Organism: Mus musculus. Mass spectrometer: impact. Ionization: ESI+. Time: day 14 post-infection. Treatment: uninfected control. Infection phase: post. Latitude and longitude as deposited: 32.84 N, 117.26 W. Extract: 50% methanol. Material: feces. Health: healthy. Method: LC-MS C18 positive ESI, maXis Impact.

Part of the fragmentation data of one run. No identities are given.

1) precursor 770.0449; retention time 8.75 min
30-70%: m/z 99.086	115.080	157.126	186.128	233.178	389.255	651.391	767.474
>70%: m/z 117.095	175.137

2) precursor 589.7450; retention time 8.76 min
10-30%: m/z 115.080	331.209	563.382
30-70%: m/z 133.091	175.136	389.254	447.293	505.330	567.338
>70%: m/z 117.096

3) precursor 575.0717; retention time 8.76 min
30-70%: m/z 99.086	133.091	175.136	313.205	349.186	447.298	505.332	563.372
>70%: m/z 117.096	389.248

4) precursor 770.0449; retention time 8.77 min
10-30%: m/z 103.045	115.080	157.128	389.253	477.263
30-70%: m/z 99.086	157.108	233.178
>70%: m/z 117.096	175.137

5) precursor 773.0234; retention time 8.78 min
30-70%: m/z 103.044	157.108	175.137	186.129	233.177	389.254	477.267	593.351	767.475
>70%: m/z 117.095

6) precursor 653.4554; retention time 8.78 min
30-70%: m/z 87.050	89.065	99.085	115.079	133.090	157.126	233.178	651.418
>70%: m/z 117.096	175.137

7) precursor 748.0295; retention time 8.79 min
30-70%: m/z 87.050	99.086	103.044	108.091	115.079	157.126	186.126	233.179
>70%: m/z 117.096	175.138

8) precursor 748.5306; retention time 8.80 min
30-70%: m/z 99.086	157.107	157.126	161.086	233.179	389.255	433.242	665.412
>70%: m/z 117.096	175.137

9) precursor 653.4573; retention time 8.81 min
30-70%: m/z 157.126	175.138	177.117	233.178	389.256	447.297	505.338	641.378
>70%: m/z 117.095	133.090

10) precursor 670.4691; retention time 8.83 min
30-70%: m/z 186.128	233.178	313.201	331.214	563.376
>70%: m/z 117.096	175.136	389.253	447.295	505.338

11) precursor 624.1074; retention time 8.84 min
<10%: m/z 233.179
10-30%: m/z 117.096	133.091	175.137	389.251	447.293	505.336	563.381	611.358
>70%: m/z 622.030

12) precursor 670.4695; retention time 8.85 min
30-70%: m/z 233.177	313.201	331.212	563.379	621.418
>70%: m/z 117.096	175.136	389.254	447.296	505.335

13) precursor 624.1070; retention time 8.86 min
10-30%: m/z 133.090	175.137	233.177	389.255	447.297	505.334	563.371	611.365
30-70%: m/z 117.095
>70%: m/z 622.028

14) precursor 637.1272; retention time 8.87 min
30-70%: m/z 133.090	157.127	175.135	481.265	505.337	634.738	635.080
>70%: m/z 117.096	389.253	447.297

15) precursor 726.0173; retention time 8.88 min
10-30%: m/z 99.086	115.081	389.253
30-70%: m/z 117.060	157.125	186.129	233.179	505.308
>70%: m/z 117.096	175.136

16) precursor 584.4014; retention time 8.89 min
30-70%: m/z 117.096	175.138	389.252	505.332	582.047	582.871
>70%: m/z 447.295	581.382	581.718	582.371

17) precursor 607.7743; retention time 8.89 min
30-70%: m/z 133.091	175.137	371.235	389.255	393.212	447.296	505.334	563.376	567.340
>70%: m/z 117.097

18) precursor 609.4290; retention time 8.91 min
30-70%: m/z 115.082	133.090	175.138	313.201	389.252	393.212	505.337	563.374
>70%: m/z 117.096	447.294

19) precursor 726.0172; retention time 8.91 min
10-30%: m/z 99.085	389.254	505.307	679.424
30-70%: m/z 115.079	175.137	233.177	447.259	447.298
>70%: m/z 117.096

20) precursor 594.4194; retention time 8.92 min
30-70%: m/z 99.085	133.090	177.117	233.178	313.201	505.341
>70%: m/z 117.097	175.137	389.253	447.292

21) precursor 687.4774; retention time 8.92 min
30-70%: m/z 87.050	89.065	99.086	157.125	177.117	389.258	629.755
>70%: m/z 117.096	133.090	175.138

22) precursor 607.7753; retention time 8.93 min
30-70%: m/z 157.127	175.138	313.203	563.381	605.385	605.727
>70%: m/z 117.097	389.252	447.294	505.339

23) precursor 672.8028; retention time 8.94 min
10-30%: m/z 87.051	89.065	177.116	669.444	669.952
30-70%: m/z 117.096	133.090	175.136	670.960
>70%: m/z 670.460

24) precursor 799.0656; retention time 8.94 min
10-30%: m/z 157.108	389.253	505.336	767.483
30-70%: m/z 157.126	175.137	233.180	447.294	651.391
>70%: m/z 117.096

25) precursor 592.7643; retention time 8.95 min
30-70%: m/z 87.050	133.092	175.138	233.178	389.251	447.295	505.330	563.378	590.717
>70%: m/z 117.095

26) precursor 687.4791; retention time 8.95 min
10-30%: m/z 89.065	144.080	389.250	447.296	505.334
30-70%: m/z 133.091	157.128	175.136	177.116
>70%: m/z 117.096

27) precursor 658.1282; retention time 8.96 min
30-70%: m/z 87.050	89.065	99.085	115.081	133.090	157.126	175.137	177.117	389.252
>70%: m/z 117.096

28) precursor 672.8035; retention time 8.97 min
10-30%: m/z 115.080	157.127	177.117	233.180	505.333
30-70%: m/z 117.095	133.091	175.136	670.960
>70%: m/z 670.457

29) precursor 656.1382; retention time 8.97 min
10-30%: m/z 115.080	144.083	157.127
30-70%: m/z 89.065	99.087	133.090	175.136	177.117	447.286
>70%: m/z 117.096

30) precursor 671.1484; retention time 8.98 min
10-30%: m/z 89.066	115.080	157.127	233.180
30-70%: m/z 133.089	175.136	505.335	563.382	669.447
>70%: m/z 117.096

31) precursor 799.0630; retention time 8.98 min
10-30%: m/z 103.044	157.112	233.178	389.255	651.392	767.485
30-70%: m/z 115.079	795.540
>70%: m/z 117.096	175.136

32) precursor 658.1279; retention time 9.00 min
30-70%: m/z 87.050	99.084	115.080	133.089	157.126	175.138	233.177	447.293	505.334
>70%: m/z 117.095

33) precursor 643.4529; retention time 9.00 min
10-30%: m/z 157.126	233.176	447.290
30-70%: m/z 87.050	99.085	133.090	175.138	177.116	505.337
>70%: m/z 117.096

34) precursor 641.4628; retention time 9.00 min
10-30%: m/z 89.065	99.084	157.126	177.117	233.180	389.252	639.403
30-70%: m/z 133.090	175.137
>70%: m/z 117.096

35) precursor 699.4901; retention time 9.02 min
30-70%: m/z 157.109	186.129	621.418	679.462
>70%: m/z 117.096	175.137	389.253	447.294	505.336	563.378

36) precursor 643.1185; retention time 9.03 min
30-70%: m/z 89.065	133.091	157.127	233.179	389.251	437.237	447.292	563.378
>70%: m/z 117.096	175.137

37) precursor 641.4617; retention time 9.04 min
30-70%: m/z 133.091	157.126	175.138	389.251	437.233	447.293	505.334	611.368	639.401
>70%: m/z 117.095

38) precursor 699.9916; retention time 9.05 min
10-30%: m/z 117.096	175.138	389.254	447.293	505.336	563.375	621.418	698.111	698.458
>70%: m/z 699.981

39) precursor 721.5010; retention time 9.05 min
10-30%: m/z 99.084	144.083	157.127
30-70%: m/z 89.066	133.091	175.138	177.116	233.178	721.497
>70%: m/z 117.096

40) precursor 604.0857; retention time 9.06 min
10-30%: m/z 505.336
30-70%: m/z 87.050	175.139	233.179	389.253	447.296	601.400
>70%: m/z 117.095	600.729	601.067

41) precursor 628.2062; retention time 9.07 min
10-30%: m/z 225.046	300.065	357.071	359.031	371.104
30-70%: m/z 223.067	285.013	299.065	356.073
>70%: m/z 355.072

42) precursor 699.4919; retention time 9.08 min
30-70%: m/z 99.084	133.091	175.135	233.177	389.252	447.293	505.334	621.422	679.458
>70%: m/z 117.095

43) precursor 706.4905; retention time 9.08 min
10-30%: m/z 89.066	233.177
30-70%: m/z 87.050	99.085	115.080	133.090	157.127	177.116
>70%: m/z 117.096	175.136

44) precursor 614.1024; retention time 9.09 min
30-70%: m/z 133.091	177.116	223.068	356.075	389.249	447.291	505.334
>70%: m/z 117.096	175.138	355.074

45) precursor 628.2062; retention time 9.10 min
10-30%: m/z 300.067	357.070	359.031	371.105
30-70%: m/z 223.067	225.047	285.013	299.065	356.073
>70%: m/z 355.073

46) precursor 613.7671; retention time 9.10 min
30-70%: m/z 133.090	175.138	285.014	349.187	355.072	389.251	505.329	563.376
>70%: m/z 117.096	447.294

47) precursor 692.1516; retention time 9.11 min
10-30%: m/z 89.065	233.179	447.291
30-70%: m/z 99.086	115.081	133.090	157.125	175.137	177.116
>70%: m/z 117.096

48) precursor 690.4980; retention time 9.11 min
30-70%: m/z 87.050	99.086	133.091	157.126	175.137	177.116	233.177	688.447	688.781
>70%: m/z 117.096

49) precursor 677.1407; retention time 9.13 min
10-30%: m/z 87.050	177.116	233.176	609.388
30-70%: m/z 89.066	99.086	115.080	133.091	175.137
>70%: m/z 117.096

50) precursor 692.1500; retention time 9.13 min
30-70%: m/z 89.065	99.086	133.091	157.128	177.116	233.180	447.290	505.336
>70%: m/z 117.096	175.136

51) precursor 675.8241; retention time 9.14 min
10-30%: m/z 449.275
30-70%: m/z 87.050	99.085	115.080	177.116	233.179	673.433
>70%: m/z 117.095	133.091	175.137

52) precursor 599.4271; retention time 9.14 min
10-30%: m/z 133.090
30-70%: m/z 175.135	313.202	331.208	389.253	421.246	447.292	505.336	563.379
>70%: m/z 117.095

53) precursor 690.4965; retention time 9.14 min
30-70%: m/z 99.086	133.091	233.178	447.296	505.334	688.112	688.447	688.777
>70%: m/z 117.096	175.138

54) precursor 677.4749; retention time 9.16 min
30-70%: m/z 87.050	89.065	99.085	115.080	133.091	157.127	175.138	233.178	389.254
>70%: m/z 117.096

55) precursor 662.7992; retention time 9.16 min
30-70%: m/z 89.064	99.086	115.080	133.091	157.127	175.137	177.116	233.179	389.251
>70%: m/z 117.096

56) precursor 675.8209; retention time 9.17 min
30-70%: m/z 89.065	115.081	133.091	157.128	389.253	447.291	505.335	674.102
>70%: m/z 117.096	175.137

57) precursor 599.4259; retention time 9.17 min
30-70%: m/z 115.079	133.090	175.136	331.214	389.255	505.332	595.368	596.062
>70%: m/z 117.096	447.293

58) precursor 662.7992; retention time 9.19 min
30-70%: m/z 99.086	133.091	157.128	177.115	233.178	389.254	447.296	563.379
>70%: m/z 117.095	175.136

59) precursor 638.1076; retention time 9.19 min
30-70%: m/z 117.096	133.090	175.137	233.178	389.254	447.293	505.332	634.750	635.424
>70%: m/z 635.087

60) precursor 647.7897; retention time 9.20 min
10-30%: m/z 447.299
30-70%: m/z 99.086	115.079	133.090	157.125	177.116	233.176	644.760
>70%: m/z 117.096	175.137

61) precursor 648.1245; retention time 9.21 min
30-70%: m/z 99.087	115.081	133.091	177.114	233.178	389.252	447.294	505.332
>70%: m/z 117.096	175.137

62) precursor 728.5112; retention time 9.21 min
30-70%: m/z 157.126	175.137	233.179	563.377	621.419	679.460
>70%: m/z 117.096	389.254	447.292	505.336

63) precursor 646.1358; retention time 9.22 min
30-70%: m/z 89.065	99.085	157.127	233.178	447.293	505.336
>70%: m/z 117.096	133.090	175.138	389.253

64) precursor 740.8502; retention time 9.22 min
10-30%: m/z 87.050	89.065	144.083	177.117	233.178
30-70%: m/z 99.085	133.090	157.127	175.137
>70%: m/z 117.095

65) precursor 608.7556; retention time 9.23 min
30-70%: m/z 157.128	175.137	233.179	313.202	389.254	563.382	565.326	605.727
>70%: m/z 117.096	447.293

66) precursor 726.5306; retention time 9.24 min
10-30%: m/z 157.127
30-70%: m/z 99.086	233.178	389.253	447.294	505.337	563.379	621.422
>70%: m/z 117.096	175.137

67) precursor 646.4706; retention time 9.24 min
30-70%: m/z 89.065	99.087	133.090	233.177	389.249	447.293	505.333	644.423
>70%: m/z 117.096	175.137

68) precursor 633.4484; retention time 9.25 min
30-70%: m/z 115.079	133.091	447.294	505.336	563.379	621.421	631.910
>70%: m/z 117.096	175.137	389.252

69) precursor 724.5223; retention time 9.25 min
30-70%: m/z 115.081	133.089	157.125	233.179	389.250	447.294	505.334	563.379
>70%: m/z 117.096	175.136

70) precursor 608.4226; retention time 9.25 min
30-70%: m/z 87.049	133.091	175.135	389.254	447.289	505.338	606.068
>70%: m/z 117.096	605.400	605.736

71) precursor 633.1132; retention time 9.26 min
30-70%: m/z 99.086	133.090	233.178	389.252	505.333	563.373	621.418
>70%: m/z 117.095	175.137	447.296

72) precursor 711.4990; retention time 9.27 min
10-30%: m/z 89.065
30-70%: m/z 99.086	115.080	157.126	177.117	233.177	708.127
>70%: m/z 117.096	133.090	175.137

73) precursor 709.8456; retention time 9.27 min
30-70%: m/z 99.085	115.080	133.090	157.126	175.136	177.116	707.454	707.792	708.127
>70%: m/z 117.096

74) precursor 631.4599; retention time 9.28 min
30-70%: m/z 157.127	175.136	233.179	389.251	447.290	505.333	563.373	629.407	629.745
>70%: m/z 117.096

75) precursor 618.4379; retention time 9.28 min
10-30%: m/z 89.066	99.085	371.243
30-70%: m/z 133.091	157.125	175.136	389.253	447.294	505.336
>70%: m/z 117.096

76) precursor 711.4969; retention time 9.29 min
10-30%: m/z 389.247
30-70%: m/z 87.050	89.065	99.086	157.127	175.137	177.117	233.179
>70%: m/z 117.096	133.091

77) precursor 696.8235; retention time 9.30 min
10-30%: m/z 87.050
30-70%: m/z 89.066	99.084	115.081	133.091	157.127	177.116	233.178
>70%: m/z 117.096	175.136

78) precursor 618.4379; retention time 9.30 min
10-30%: m/z 89.065	233.178
30-70%: m/z 99.086	133.091	389.252	505.337	563.376
>70%: m/z 117.096	175.137	447.294

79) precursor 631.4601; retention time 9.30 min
30-70%: m/z 175.137	349.187	389.253	505.332	563.376	581.355
>70%: m/z 117.096	447.293	629.409	629.745

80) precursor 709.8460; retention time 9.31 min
30-70%: m/z 99.086	157.125	177.117	233.178	708.128
>70%: m/z 117.096	133.090	175.137	707.458	707.790

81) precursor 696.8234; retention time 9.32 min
10-30%: m/z 447.293
30-70%: m/z 89.065	99.086	115.080	133.091	157.127	177.117	233.178
>70%: m/z 117.096	175.137

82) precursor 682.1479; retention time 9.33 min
30-70%: m/z 89.066	99.086	115.081	133.091	157.128	177.116	233.180	679.452
>70%: m/z 117.097	175.137

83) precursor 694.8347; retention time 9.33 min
30-70%: m/z 87.050	89.065	99.086	133.091	157.127	175.138	177.115	233.179	447.292
>70%: m/z 117.096

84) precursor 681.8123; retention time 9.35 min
30-70%: m/z 89.064	99.086	115.080	133.091	157.127	175.137	177.117	233.177	679.448
>70%: m/z 117.095

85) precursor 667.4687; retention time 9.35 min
30-70%: m/z 87.050	89.066	99.086	115.081	133.091	233.179	505.338	664.441
>70%: m/z 117.096	175.137

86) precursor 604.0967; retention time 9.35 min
30-70%: m/z 115.081	175.137	233.179	377.215	389.254	505.338	551.340	563.380
>70%: m/z 117.095	447.294

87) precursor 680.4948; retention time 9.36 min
30-70%: m/z 115.081	133.090	157.126	175.137	233.178	389.254	447.293	505.336	678.446
>70%: m/z 117.096

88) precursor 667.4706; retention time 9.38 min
30-70%: m/z 87.050	89.065	99.086	115.080	157.127	389.252	505.337
>70%: m/z 117.095	133.090	175.137

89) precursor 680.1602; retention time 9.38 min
30-70%: m/z 133.090	175.137	233.178	389.252	447.291	505.334	563.375	678.107	678.444
>70%: m/z 117.096

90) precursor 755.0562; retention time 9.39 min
30-70%: m/z 233.178	389.253	505.337	563.377	621.417	679.459	737.503
>70%: m/z 117.096	175.137	447.292

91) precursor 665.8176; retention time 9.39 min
30-70%: m/z 99.085	115.080	133.090	157.127	177.116	233.178	389.250	447.290
>70%: m/z 117.096	175.137

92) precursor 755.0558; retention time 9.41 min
30-70%: m/z 157.127	233.177	389.253	447.294	505.338	563.377	621.419	679.461
>70%: m/z 117.096	175.137

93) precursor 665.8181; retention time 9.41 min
30-70%: m/z 87.050	133.090	389.254	447.294	505.335	663.432	663.763	664.102
>70%: m/z 117.096	175.137

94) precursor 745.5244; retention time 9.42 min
10-30%: m/z 115.080	389.253
30-70%: m/z 99.086	133.090	157.126	233.178	447.290	505.337
>70%: m/z 117.096	175.137

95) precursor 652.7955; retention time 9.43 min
30-70%: m/z 133.090	157.127	233.179	389.251	447.293	505.333	563.375	621.416
>70%: m/z 117.096	175.138

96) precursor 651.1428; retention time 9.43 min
30-70%: m/z 133.091	175.137	389.250	505.332	563.374	621.417	649.093	649.428
>70%: m/z 117.095	447.291

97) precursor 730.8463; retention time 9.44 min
30-70%: m/z 87.050	89.065	99.086	157.126	177.116	233.179	727.469
>70%: m/z 117.096	133.091	175.137

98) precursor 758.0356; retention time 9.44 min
30-70%: m/z 331.212	389.254	563.376	621.419	679.465
>70%: m/z 117.096	175.137	447.293	505.337	756.506

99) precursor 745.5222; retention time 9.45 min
30-70%: m/z 87.049	99.085	115.080	133.089	157.127	233.179	389.255	447.295
>70%: m/z 117.096	175.136

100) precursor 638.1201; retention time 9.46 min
30-70%: m/z 133.091	233.178	389.253	505.337	563.377	635.413	635.913
>70%: m/z 117.095	175.137	447.296
